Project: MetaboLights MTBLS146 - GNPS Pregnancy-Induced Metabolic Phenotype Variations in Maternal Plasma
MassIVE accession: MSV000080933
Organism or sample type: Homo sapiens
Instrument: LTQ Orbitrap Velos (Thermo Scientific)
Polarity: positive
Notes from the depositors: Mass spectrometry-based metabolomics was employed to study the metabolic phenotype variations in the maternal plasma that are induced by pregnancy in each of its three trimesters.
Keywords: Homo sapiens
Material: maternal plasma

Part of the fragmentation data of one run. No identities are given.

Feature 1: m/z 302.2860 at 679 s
[
[103.133,13]
[104.126,32]
[115.119,4]
[122.136,2]
[131.169,24]
[132.142,93]
[141.088,4]
[150.139,8]
[155.128,6]
[158.165,15]
[159.201,3]
[173.201,14]
[176.158,11]
[183.199,24]
[184.199,2]
[201.189,100]
[202.176,43]
[219.242,4]
[228.266,10]
[240.299,2]
[246.301,17]
[258.303,3]
[285.310,13]
]

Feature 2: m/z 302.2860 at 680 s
[
[90.085,4]
[103.124,14]
[104.106,32]
[127.166,2]
[131.135,24]
[132.123,100]
[150.116,9]
[155.133,5]
[157.084,2]
[158.158,14]
[159.135,3]
[170.208,4]
[173.137,12]
[176.145,12]
[183.156,23]
[201.165,97]
[202.161,42]
[219.185,3]
[220.187,4]
[228.234,8]
[246.299,15]
[258.304,3]
[285.244,9]
]

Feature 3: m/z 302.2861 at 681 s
[
[90.055,3]
[103.100,15]
[104.090,34]
[115.120,3]
[116.148,3]
[129.103,3]
[131.130,28]
[132.114,100]
[141.138,4]
[150.082,10]
[155.126,5]
[157.125,2]
[158.154,15]
[159.126,3]
[173.132,12]
[176.151,12]
[183.161,21]
[201.138,91]
[202.144,42]
[219.148,3]
[220.160,5]
[228.245,8]
[240.300,3]
[246.263,15]
[258.291,3]
[284.355,9]
[285.233,6]
]

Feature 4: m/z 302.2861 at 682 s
[
[90.069,3]
[103.093,14]
[104.080,33]
[122.123,2]
[129.104,2]
[131.105,24]
[132.090,100]
[141.162,3]
[150.087,7]
[157.170,2]
[158.158,17]
[159.171,2]
[170.221,3]
[173.120,10]
[176.139,13]
[183.119,17]
[201.142,75]
[202.150,35]
[219.103,3]
[220.238,3]
[228.215,8]
[246.269,13]
[258.289,5]
[284.332,11]
[285.261,4]
]

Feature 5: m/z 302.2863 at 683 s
[
[90.058,4]
[103.123,15]
[104.137,34]
[116.151,3]
[122.124,2]
[129.163,2]
[131.124,29]
[132.132,100]
[141.164,3]
[150.140,8]
[157.184,2]
[158.152,18]
[159.103,3]
[173.119,9]
[176.160,14]
[183.136,16]
[201.177,77]
[202.178,33]
[220.228,4]
[228.239,7]
[240.295,8]
[246.299,15]
[258.268,5]
[259.277,2]
[270.274,2]
[284.354,18]
[285.267,4]
]

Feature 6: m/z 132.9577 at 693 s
[
[87.084,9]
[88.081,4]
[88.987,91]
[91.106,5]
[101.055,100]
[103.015,4]
[105.081,30]
[115.126,2]
[119.036,3]
]

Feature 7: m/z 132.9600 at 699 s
[
[87.042,8]
[88.091,4]
[88.995,84]
[90.052,2]
[101.037,100]
[105.102,26]
[119.115,2]
]

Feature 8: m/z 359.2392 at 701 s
[
[167.168,5]
[185.183,25]
[223.216,3]
[237.232,2]
[247.192,4]
[271.211,5]
[285.179,8]
[291.316,2]
[297.306,4]
[299.089,100]
[300.311,3]
[301.314,3]
[303.267,12]
[312.307,8]
[313.295,18]
[314.383,7]
[315.262,9]
[316.293,3]
[317.286,6]
[323.300,3]
[327.305,29]
[328.399,6]
[329.161,5]
[330.356,4]
[331.322,8]
[341.348,55]
[342.384,5]
[343.384,4]
]

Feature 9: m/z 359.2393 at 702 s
[
[167.159,4]
[185.237,26]
[247.086,4]
[249.248,3]
[259.228,4]
[269.155,3]
[271.053,4]
[285.120,15]
[291.261,3]
[299.101,100]
[303.262,8]
[309.346,5]
[313.285,16]
[315.283,11]
[327.328,31]
[329.275,3]
[330.330,4]
[331.317,5]
[341.302,62]
[342.252,4]
[343.251,4]
]

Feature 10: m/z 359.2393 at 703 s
[
[167.141,7]
[185.214,30]
[247.079,7]
[261.062,5]
[269.258,3]
[271.222,4]
[275.259,4]
[285.133,8]
[288.143,3]
[292.028,6]
[299.028,100]
[301.292,6]
[303.305,7]
[309.382,3]
[313.211,16]
[314.172,4]
[315.286,11]
[316.266,6]
[327.184,32]
[328.136,5]
[329.221,5]
[331.296,6]
[338.288,4]
[341.310,60]
[342.123,4]
[344.100,4]
]

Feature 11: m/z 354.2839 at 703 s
[
[103.097,100]
[175.095,87]
[337.324,21]
]

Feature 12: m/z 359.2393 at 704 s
[
[167.145,6]
[175.172,3]
[185.007,25]
[185.893,4]
[235.186,5]
[241.221,3]
[271.122,5]
[285.128,9]
[299.059,100]
[301.265,5]
[303.238,8]
[309.331,6]
[312.268,4]
[313.253,13]
[314.287,4]
[315.299,11]
[317.196,8]
[322.344,4]
[327.364,31]
[329.235,7]
[331.350,9]
[339.229,3]
[341.298,47]
]

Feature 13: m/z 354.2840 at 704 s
[
[103.090,100]
[175.088,81]
[337.263,20]
]

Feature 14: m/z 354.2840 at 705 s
[
[103.083,100]
[175.066,83]
[337.319,22]
]

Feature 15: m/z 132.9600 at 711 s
[
[87.090,5]
[88.995,70]
[91.091,2]
[101.038,100]
[105.114,10]
[119.102,3]
]

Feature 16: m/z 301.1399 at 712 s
[
[104.084,6]
[160.990,3]
[170.994,14]
[175.214,3]
[189.089,8]
[199.062,6]
[201.109,10]
[213.240,5]
[215.181,3]
[217.170,7]
[223.255,6]
[227.255,5]
[228.166,3]
[229.278,4]
[233.180,4]
[241.244,9]
[242.260,4]
[243.237,7]
[244.198,11]
[245.079,100]
[255.132,33]
[256.246,14]
[257.182,36]
[258.308,14]
[259.271,7]
[265.274,4]
[269.047,37]
[270.183,7]
[271.129,8]
[272.208,5]
[273.250,7]
[282.273,4]
[283.243,53]
[284.187,5]
[285.134,5]
[287.197,5]
]

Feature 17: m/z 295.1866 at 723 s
[
[107.128,2]
[149.142,2]
[151.173,3]
[157.172,2]
[169.186,3]
[171.116,3]
[179.174,3]
[183.060,79]
[185.169,3]
[195.143,2]
[197.113,3]
[218.968,3]
[221.218,3]
[223.024,5]
[225.061,2]
[232.901,85]
[233.816,3]
[235.110,2]
[237.264,4]
[239.297,3]
[241.213,4]
[245.238,3]
[249.277,3]
[250.247,4]
[251.083,13]
[252.205,2]
[262.325,3]
[263.282,26]
[264.270,9]
[265.105,16]
[266.309,2]
[267.215,8]
[277.289,100]
[278.022,4]
[280.205,3]
]

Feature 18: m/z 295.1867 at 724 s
[
[151.108,2]
[161.150,3]
[163.144,4]
[165.157,4]
[169.135,4]
[171.187,5]
[183.049,67]
[199.176,3]
[218.997,5]
[223.073,2]
[232.922,99]
[233.891,4]
[235.246,4]
[237.271,4]
[238.238,6]
[239.223,4]
[241.290,2]
[245.275,5]
[249.278,3]
[250.289,4]
[251.190,7]
[253.312,2]
[263.283,28]
[265.205,13]
[267.221,5]
[277.319,100]
[279.305,5]
[280.121,2]
[286.878,3]
]

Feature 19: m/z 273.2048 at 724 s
[
[111.139,4]
[129.082,7]
[143.061,76]
[161.035,100]
[215.173,2]
[228.080,2]
[230.172,3]
[241.112,17]
[255.285,2]
]

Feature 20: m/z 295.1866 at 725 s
[
[121.160,3]
[135.127,3]
[151.196,4]
[169.180,4]
[171.206,5]
[175.133,3]
[179.115,3]
[183.073,88]
[193.226,6]
[211.151,3]
[218.829,6]
[221.243,4]
[223.088,3]
[225.220,3]
[232.887,100]
[233.958,5]
[239.261,2]
[251.214,8]
[252.287,4]
[253.168,3]
[254.254,3]
[259.307,7]
[263.307,21]
[265.167,14]
[267.258,7]
[277.279,87]
[280.287,4]
]

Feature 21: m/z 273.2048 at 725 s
[
[110.987,3]
[129.106,6]
[143.069,72]
[161.082,100]
[215.263,2]
[229.227,3]
[230.232,2]
[241.167,17]
[255.295,2]
]

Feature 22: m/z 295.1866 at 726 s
[
[147.116,2]
[163.175,3]
[165.150,6]
[169.188,3]
[171.223,6]
[183.053,77]
[211.034,3]
[218.987,3]
[223.118,4]
[232.893,100]
[234.010,6]
[237.147,3]
[239.204,2]
[240.110,4]
[249.250,5]
[250.238,3]
[251.038,12]
[252.183,8]
[253.288,4]
[259.167,9]
[262.292,7]
[263.254,22]
[265.089,10]
[267.227,4]
[277.303,97]
[279.248,2]
[280.281,3]
[281.332,3]
[286.830,3]
]

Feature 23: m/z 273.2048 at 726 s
[
[111.052,5]
[129.066,6]
[143.089,76]
[161.095,100]
[215.242,3]
[227.200,3]
[228.145,3]
[229.182,2]
[230.189,3]
[241.202,15]
[255.213,4]
]

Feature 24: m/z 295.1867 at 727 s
[
[149.169,2]
[171.212,4]
[183.075,66]
[189.153,2]
[193.229,2]
[199.229,4]
[219.051,3]
[221.265,3]
[223.165,4]
[232.883,100]
[233.937,7]
[235.191,2]
[236.136,2]
[237.212,3]
[245.285,6]
[249.257,7]
[250.272,7]
[251.147,14]
[252.099,6]
[253.211,4]
[259.086,8]
[264.216,8]
[265.086,16]
[266.272,3]
[267.239,7]
[277.296,59]
[279.285,5]
[280.230,3]
]

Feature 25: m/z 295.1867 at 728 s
[
[171.149,4]
[183.059,48]
[199.220,2]
[202.949,3]
[207.236,2]
[223.165,4]
[225.274,2]
[232.900,100]
[234.071,5]
[235.250,4]
[237.234,3]
[239.267,4]
[241.258,2]
[250.274,3]
[251.052,7]
[252.190,3]
[253.233,4]
[259.299,3]
[262.281,2]
[263.258,21]
[264.198,6]
[265.194,13]
[266.190,4]
[267.199,5]
[279.068,7]
[280.213,3]
]

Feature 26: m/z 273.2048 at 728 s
[
[111.089,4]
[129.174,6]
[143.057,77]
[161.093,100]
[215.210,4]
[227.270,3]
[228.208,4]
[229.098,5]
[230.105,5]
[240.102,2]
[241.178,16]
[243.140,2]
[255.250,3]
[263.928,2]
]

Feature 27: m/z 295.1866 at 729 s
[
[151.162,2]
[171.202,3]
[183.112,64]
[185.036,3]
[211.189,4]
[218.951,4]
[223.145,2]
[232.885,100]
[234.013,4]
[235.132,4]
[237.212,3]
[238.254,4]
[245.291,2]
[251.111,11]
[252.172,6]
[254.295,2]
[263.286,24]
[264.224,7]
[265.183,18]
[267.315,6]
[277.299,65]
[278.315,3]
[280.331,4]
[286.861,3]
]

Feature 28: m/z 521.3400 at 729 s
[
[502.319,43]
[503.046,100]
[503.773,34]
]

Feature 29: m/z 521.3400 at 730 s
[
[185.203,8]
[258.258,3]
[443.382,2]
[503.477,100]
[504.198,5]
]

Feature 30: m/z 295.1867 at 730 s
[
[161.191,2]
[171.144,3]
[183.027,33]
[199.168,2]
[218.816,4]
[232.890,100]
[234.007,6]
[237.176,2]
[239.182,2]
[245.294,2]
[250.269,4]
[251.173,8]
[252.143,3]
[253.245,5]
[262.281,3]
[263.248,19]
[264.144,5]
[265.120,11]
[266.215,3]
[267.278,3]
[277.288,40]
[280.329,3]
]

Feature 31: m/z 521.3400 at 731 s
[
[185.131,8]
[258.236,3]
[443.360,2]
[503.546,100]
[504.216,4]
]

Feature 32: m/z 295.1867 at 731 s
[
[157.202,2]
[171.196,3]
[183.043,31]
[218.914,4]
[223.014,3]
[232.895,100]
[233.982,4]
[235.154,2]
[237.169,3]
[238.243,2]
[251.120,6]
[252.214,4]
[259.316,3]
[263.325,16]
[264.274,4]
[265.125,15]
[267.201,4]
[277.313,31]
[280.283,3]
]

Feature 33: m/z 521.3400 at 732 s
[
[185.179,6]
[258.232,4]
[443.372,2]
[503.555,100]
[504.225,4]
]

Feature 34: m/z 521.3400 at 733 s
[
[185.143,3]
[502.655,100]
[503.484,48]
]

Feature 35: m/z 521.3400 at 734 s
[
[185.184,3]
[502.677,100]
[503.499,53]
]

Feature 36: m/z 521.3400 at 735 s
[
[185.192,3]
[502.717,100]
[503.469,29]
[504.126,2]
]

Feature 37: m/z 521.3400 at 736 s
[
[185.124,6]
[258.240,3]
[503.490,100]
[504.261,3]
]

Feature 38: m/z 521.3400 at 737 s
[
[185.178,9]
[258.240,5]
[443.371,4]
[461.293,4]
[503.393,100]
[504.229,6]
]

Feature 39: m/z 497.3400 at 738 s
[
[185.193,4]
[478.674,100]
]

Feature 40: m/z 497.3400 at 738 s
[
[185.112,3]
[478.674,100]
[479.431,28]
]
